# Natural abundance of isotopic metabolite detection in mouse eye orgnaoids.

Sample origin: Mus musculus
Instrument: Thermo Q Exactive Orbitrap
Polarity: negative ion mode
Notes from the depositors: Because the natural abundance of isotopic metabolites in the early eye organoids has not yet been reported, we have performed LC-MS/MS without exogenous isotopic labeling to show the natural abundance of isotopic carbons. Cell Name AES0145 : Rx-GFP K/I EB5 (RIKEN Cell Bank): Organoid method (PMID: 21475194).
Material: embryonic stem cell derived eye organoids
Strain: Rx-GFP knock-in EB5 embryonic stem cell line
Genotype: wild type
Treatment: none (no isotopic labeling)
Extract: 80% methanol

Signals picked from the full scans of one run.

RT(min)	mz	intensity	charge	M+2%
14.53	101.0614	5.5e4	-	-
14.53	116.1051	5.2e4	-	-
14.55	686.5237	1.8e5	-	-
14.55	647.9748	1.7e5	-	-
14.55	776.5154	1.1e5	-	-
14.55	304.9945	1.1e5	-	-
14.55	797.5484	9.0e4	-	-
14.55	845.9743	9.0e4	-	-
14.55	897.5028	7.0e4	-	-
14.58	698.5041	4.1e5	2	-
14.58	162.0771	3.6e5	-	-
14.58	809.5288	2.7e5	2	-
14.58	799.0519	1.6e5	-	-
14.58	639.9586	1.1e5	-	-
14.58	79.4507	9.9e4	-	-
14.58	132.0941	9.4e4	-	-
14.58	763.4686	8.6e4	-	-
14.58	759.4750	8.5e4	-	-
14.61	768.0267	7.4e5	-	-
14.61	346.0194	3.3e5	-	-
14.61	89.0278	2.6e5	-	-
14.61	140.9745	2.3e5	-	-
14.61	469.0017	1.4e5	-	-
14.61	140.9919	1.3e5	-	-
14.61	374.0143	1.1e5	-	-
14.61	800.4766	9.3e4	-	-
14.64	127.9965	6.5e5	-	-
14.64	141.0363	4.8e5	-	-
14.64	305.0047	4.0e5	-	-
14.64	140.9966	3.0e5	-	-
14.64	411.9911	1.9e5	-	-
14.64	554.0425	1.5e5	-	-
14.64	874.4935	1.4e5	-	-
14.64	846.0375	1.2e5	-	-
14.64	144.0667	1.2e5	-	-
14.64	879.5528	1.0e5	-	-
14.64	223.0344	1.0e5	-	-
14.64	418.0402	9.8e4	-	-
14.64	747.9913	8.7e4	-	-
14.66	61.2282	6.5e5	-	-
